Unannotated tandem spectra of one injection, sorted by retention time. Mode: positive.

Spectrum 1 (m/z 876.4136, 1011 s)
598.2866/100  876.4191/69
485.1928/38  570.2963/30
279.1376/24  489.2307/18
279.1129/17  598.2573/17
183.1482/17  683.2590/7

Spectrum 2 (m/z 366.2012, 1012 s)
366.2058/100  108.0468/42
136.0450/30  174.9847/17
292.0561/17  91.0529/16
201.0485/9  247.0833/5
132.0969/4  80.0525/3

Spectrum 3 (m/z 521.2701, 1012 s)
346.1274/100  313.1683/95
281.1417/60  209.0345/52
207.0254/52

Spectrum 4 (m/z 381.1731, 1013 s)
234.1416/100  381.1683/96
363.2238/83  159.1146/34
86.0954/30  179.0837/29
211.1034/24  169.1085/21
140.0742/19  335.2109/10

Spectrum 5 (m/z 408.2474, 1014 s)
408.2471/100  295.1584/45
196.0848/12  291.2088/8
149.0259/6  390.2000/2
295.1379/2  277.1602/2

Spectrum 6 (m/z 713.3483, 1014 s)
263.1353/100  338.1348/63
423.2246/20  310.1490/19
263.1558/17  713.3571/13
209.0915/10  451.2216/10
102.0520/10  338.1212/9

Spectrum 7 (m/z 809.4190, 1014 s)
337.1490/100  694.3467/74
450.2282/47  360.1977/44
694.3763/27  217.1310/19
245.1255/19  666.3546/15
422.2285/14  547.2933/13

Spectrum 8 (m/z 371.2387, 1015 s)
266.9974/100  250.9652/38
355.0721/34  73.0481/23
281.0529/20  248.9887/9
265.0145/8  222.9377/7
101.0605/6  129.0525/5

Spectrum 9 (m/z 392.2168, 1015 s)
392.2154/100  149.0212/60
150.0253/22  199.1848/10
86.0949/6  212.0723/5
120.0773/4  167.0383/3
121.0372/3  86.1006/2

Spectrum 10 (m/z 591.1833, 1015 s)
591.1879/100  351.1869/9
573.2132/8  545.2252/8
347.0206/3

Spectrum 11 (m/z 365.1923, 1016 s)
163.1102/100  347.1878/49
95.0875/38  139.1138/15

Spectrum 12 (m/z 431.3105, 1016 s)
385.1826/100  312.2344/33
395.2842/32  413.3156/24
359.2685/20  241.0689/11
211.0626/10  70.0635/10
413.2869/9  69.0741/6

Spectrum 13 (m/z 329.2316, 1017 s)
98.9835/100  147.1096/19
121.0948/10  171.1113/9
81.0732/8  103.0504/7
95.0833/7  137.0616/5
113.0938/5  67.0535/4

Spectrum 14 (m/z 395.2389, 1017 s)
395.2353/100  359.2624/51
271.1613/38  243.1726/19
342.2257/16  377.2748/14
342.2514/14  141.0673/9
377.2326/9  155.0824/8

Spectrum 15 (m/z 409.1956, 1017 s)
234.1494/100  86.0959/27
409.2013/15  262.1323/9
84.0461/8  121.0676/4
262.1490/3  103.0568/2
77.0378/2  70.0669/2

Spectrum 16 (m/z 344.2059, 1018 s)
327.0791/100  181.1199/45
163.1175/34  153.1289/33
209.1214/24  191.1085/23
86.0972/19  174.1214/18
209.1070/15  152.0518/12

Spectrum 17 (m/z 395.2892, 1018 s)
201.0866/100  342.2410/97
377.2914/84  359.2672/62
395.2935/58  173.0913/57
147.0824/48  151.0780/40
206.1148/36  271.1632/30

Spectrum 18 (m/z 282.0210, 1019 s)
282.0204/100  266.0207/62
165.0734/18  86.0991/18
159.1218/12  223.1070/7
194.1109/7  70.0687/4

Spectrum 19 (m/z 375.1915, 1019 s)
111.0794/100  73.0459/54
375.1935/52  321.2367/49
77.0390/32  268.9971/30
229.1530/14  109.0638/9
75.0460/8  55.0575/7

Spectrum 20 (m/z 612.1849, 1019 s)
355.0710/100  357.0712/56
268.0062/42  267.0044/38
268.9913/35  326.9766/31
415.0376/26  356.0623/24
282.0548/21  610.3975/21

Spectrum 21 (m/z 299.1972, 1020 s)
283.0502/100  144.0993/51
250.9921/47  267.0060/17
70.0683/15  209.0283/15
75.0515/9  269.0014/8
123.0727/3  73.0508/2

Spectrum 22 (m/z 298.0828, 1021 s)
282.0507/100  249.9826/46
192.0016/22  248.9938/12
190.9942/11  266.0321/10
265.0180/10  208.1327/8
202.9893/8  179.9924/3

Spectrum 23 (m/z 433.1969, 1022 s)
415.1793/100  317.2020/58
309.1083/43  151.0382/40
387.1967/32  351.1738/15
335.2292/15  95.0888/8

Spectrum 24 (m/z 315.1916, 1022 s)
225.0280/100  156.0884/48
165.0659/37  227.1458/29
187.1054/26  81.0714/17
147.1171/12  119.0894/10

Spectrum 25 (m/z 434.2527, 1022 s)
124.0404/100  86.0996/83
136.0792/35

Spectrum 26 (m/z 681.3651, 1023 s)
681.3686/100  645.2314/34
245.1117/21  425.2338/21
453.2294/14  214.1252/10
561.2795/8  147.1034/4

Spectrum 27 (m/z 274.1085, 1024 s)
201.0462/100  173.0573/53
183.0351/43  274.1082/32
138.0528/26  139.0692/25
128.0641/18  94.0627/16
228.0987/15  171.0280/13

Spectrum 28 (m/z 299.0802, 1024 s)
283.0487/100  267.0160/51
144.0963/36  227.0746/30
250.9812/21  226.1303/20
251.0030/16  209.0512/14
180.9933/13  70.0668/6

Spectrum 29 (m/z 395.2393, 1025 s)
395.2449/100  377.2420/30
243.1647/12  359.2561/9
201.0885/9  253.1586/7
199.1470/7  193.0798/6
377.2914/6  147.0777/6

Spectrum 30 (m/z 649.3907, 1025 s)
229.1506/100  649.3867/66
393.2486/31  421.2555/15
421.2349/14  518.3218/12
280.1617/10  308.1603/9
70.0689/6  72.0829/4

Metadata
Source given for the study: vinegar
Mass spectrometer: Agilent 5977B,  TripleTOF5600
Material: commercial vinegar
Project: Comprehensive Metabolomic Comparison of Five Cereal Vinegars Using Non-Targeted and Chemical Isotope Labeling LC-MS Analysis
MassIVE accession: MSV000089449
